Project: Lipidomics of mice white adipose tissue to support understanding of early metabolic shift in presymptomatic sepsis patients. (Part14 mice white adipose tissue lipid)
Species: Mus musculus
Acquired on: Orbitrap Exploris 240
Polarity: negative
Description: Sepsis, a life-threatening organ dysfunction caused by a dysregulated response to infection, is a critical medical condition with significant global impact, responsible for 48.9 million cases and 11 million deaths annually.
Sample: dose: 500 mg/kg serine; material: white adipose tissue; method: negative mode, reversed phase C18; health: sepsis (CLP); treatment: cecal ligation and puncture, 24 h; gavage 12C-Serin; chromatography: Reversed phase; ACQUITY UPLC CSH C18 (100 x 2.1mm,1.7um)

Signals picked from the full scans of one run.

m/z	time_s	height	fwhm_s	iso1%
1028.097	489	3.1e5	13	-
1101.133	489	2.0e5	12	-
998.123	489	1.7e5	7	-
1058.102	489	1.7e5	11	78
576.863	489	1.0e5	9	-
994.202	489	1.0e5	3	-
203.087	490	4.8e5	16	-
1055.090	490	3.7e5	12	-
1038.128	490	2.4e5	12	-
1053.097	490	2.2e5	12	-
1076.104	490	1.6e5	12	-
978.129	490	1.5e5	11	-
1078.106	490	1.4e5	12	93
1075.106	490	1.3e5	13	-
1049.156	490	9.6e4	8	-
1021.145	490	9.3e4	3	-
968.097	490	3.0e5	17	85
966.102	490	2.7e5	14	85
1084.129	490	1.2e5	15	-
832.510	491	1.1e5	10	-
956.072	491	1.9e5	10	71
651.465	491	9.0e4	7	-
792.143	492	1.8e5	8	-
977.131	492	1.5e5	12	-
983.088	492	9.3e4	7	-
866.594	493	2.6e5	9	-
860.186	493	1.1e5	8	-
788.577	493	1.1e5	7	-
789.144	493	7.6e5	8	70
958.058	493	3.7e5	9	79
815.178	493	3.2e5	8	75
927.561	493	2.8e5	10	95
893.171	493	1.9e5	6	-
722.293	493	1.9e5	10	52
1125.507	493	1.2e5	5	-
789.573	493	9.6e4	7	-
726.289	493	9.0e4	7	-
830.582	493	9.0e4	12	-
960.052	494	4.3e5	8	64
995.548	494	2.4e5	8	-
933.578	494	1.5e5	9	-
861.184	494	1.2e5	8	47
982.087	494	1.0e5	6	-
855.561	494	1.0e5	5	-
930.112	495	2.1e5	8	76
787.574	495	2.0e5	7	-
920.081	495	1.8e5	7	-
865.591	495	5.3e5	10	-
796.597	495	3.7e5	10	-
937.103	495	2.5e5	8	38
892.171	495	1.9e5	8	-
970.085	495	1.8e5	9	68
859.186	495	1.4e5	10	-
732.322	495	1.2e5	8	-
1063.536	495	1.0e5	5	-
946.084	495	9.2e4	7	-
521.083	496	1.6e5	9	50
849.565	496	1.1e5	8	-
569.086	496	1.0e5	9	-
996.552	496	9.2e4	7	-
921.082	497	1.2e5	7	-
1057.519	497	1.1e5	8	-
231.917	497	2.2e5	138	-
568.089	497	1.3e5	8	-
667.141	499	2.8e5	9	-
782.494	499	2.3e5	9	45
305.936	499	1.2e5	16	-
204.974	499	1.1e5	46	-
882.055	499	1.1e5	8	-
567.088	499	2.7e5	9	-
668.142	499	1.9e5	9	-
844.465	499	1.6e5	9	39
341.049	500	2.6e5	48	17
884.053	500	1.3e5	9	60
201.802	500	9.3e4	42	-
902.113	501	1.9e5	9	61
669.140	501	1.5e5	7	36
892.084	501	3.9e5	9	69
219.892	501	1.6e5	43	-
876.470	501	9.9e4	8	63
220.814	501	8.9e4	12	-
814.500	503	1.4e5	9	44
893.155	509	2.1e5	8	87
221.842	509	5.5e5	143	-
223.840	509	1.2e5	128	-
749.442	510	2.6e5	9	45
676.484	510	1.6e5	8	-
792.316	510	1.6e5	10	59
746.314	510	1.1e5	11	42
694.471	510	1.1e5	8	54
607.328	510	9.0e4	22	-
677.481	511	6.9e5	8	36
752.305	511	6.4e5	11	40
745.468	511	4.7e5	8	40
761.338	511	2.2e5	10	56
808.354	511	1.6e5	9	38
802.346	511	1.3e5	8	47
744.470	511	1.1e5	9	-
667.452	511	9.1e4	8	47
793.449	511	1.1e5	9	32
